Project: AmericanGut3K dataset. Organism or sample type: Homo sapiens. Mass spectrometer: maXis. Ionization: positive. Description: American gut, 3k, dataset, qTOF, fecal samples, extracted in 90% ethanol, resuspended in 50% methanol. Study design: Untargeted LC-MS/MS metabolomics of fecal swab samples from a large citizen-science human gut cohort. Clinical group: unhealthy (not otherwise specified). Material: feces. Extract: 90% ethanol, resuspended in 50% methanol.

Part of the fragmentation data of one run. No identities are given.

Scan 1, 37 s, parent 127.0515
strong (>30%): 127.0502
medium (5-30%): 81.0726 84.9623 109.0410 109.0648 110.0260 115.0345

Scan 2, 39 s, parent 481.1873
strong (>30%): 481.1899
medium (5-30%): 144.0647 178.8923 181.0656 181.1015 185.0789 186.0786 211.0783 213.0712 215.9233 222.1016 234.1001 239.1104 253.1211 257.1508 298.0692 347.0411 422.1699

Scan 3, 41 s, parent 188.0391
strong (>30%): 188.0375
medium (5-30%): 112.0205 119.9492 124.1173 125.9623 127.0463 128.0737 132.0844 140.0569 152.0322 153.9559 158.0320 170.0275 181.9541
weak (<5%): 96.0510 125.9793 130.0860 150.0559

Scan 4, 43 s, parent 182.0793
strong (>30%): 159.9697 182.0816
medium (5-30%): 97.9676 113.9638 115.9790 129.9818 131.9702 140.9192 141.9610 142.9641 147.0451 147.0716 147.1099 156.0780 156.9939 166.0588 168.0332 177.9779

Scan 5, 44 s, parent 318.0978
strong (>30%): 86.0946 136.0732 156.0679 163.1154 181.9958 197.0452 199.0090 199.1098 201.0951 203.0453 211.1452 212.0641 215.1609 239.1465 270.0725 311.0247 316.1192 316.1757

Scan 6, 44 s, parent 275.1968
strong (>30%): 275.1959
medium (5-30%): 87.0539 88.0393 118.0844 124.1148 129.1003 131.0694 136.0877 142.0874 173.0655 181.0953 184.0458 201.1237 205.1576 230.1008 234.0593 242.1075 259.0913

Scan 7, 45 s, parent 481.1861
strong (>30%): 481.1925
medium (5-30%): 128.0683 138.0547 202.0725 204.0855 234.0609 237.0371 277.0661 319.1369 321.1440 326.1581 328.0673 331.1192 363.1075 438.1472 460.1346 463.1934 479.1210

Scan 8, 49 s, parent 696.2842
strong (>30%): 276.0775 477.1747
medium (5-30%): 131.0670 190.9955 220.1201 227.0328 228.0583 274.1072 277.0760 294.0833 397.0834 419.1184 459.1893 472.1466 478.1780 479.2077 481.1335 481.1876

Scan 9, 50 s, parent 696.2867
strong (>30%): 276.0743 477.1764 481.1914
medium (5-30%): 173.0961 218.0713 220.1232 258.0595 282.0457 294.0898 298.1248 364.0946 459.1709 462.1225 472.2737 476.1801 478.1951 479.2003 499.1452

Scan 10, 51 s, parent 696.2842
strong (>30%): 477.1750
medium (5-30%): 258.0685 272.1031 276.0739 294.0937 459.1634 463.2025 477.1275 478.1808 479.1862 481.1867 652.9371
weak (<5%): 164.0244 229.0519 260.0700 286.0904 347.1192 386.1335

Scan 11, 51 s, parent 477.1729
strong (>30%): 276.0764 477.1781
medium (5-30%): 112.0467 113.0628 185.0791 218.0676 228.0565 242.1017 256.1144 258.0748 260.0655 260.0982 294.0936 328.0649 365.0916 459.1531 459.1804 475.1678

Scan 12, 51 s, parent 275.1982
strong (>30%): 275.1991
medium (5-30%): 86.0978 89.9643 106.0490 120.0791 128.0942 130.0694 144.0827 152.0721 168.0789 181.0811 185.0414 212.0998 241.0673 247.0616 255.0654 257.1824 258.1118
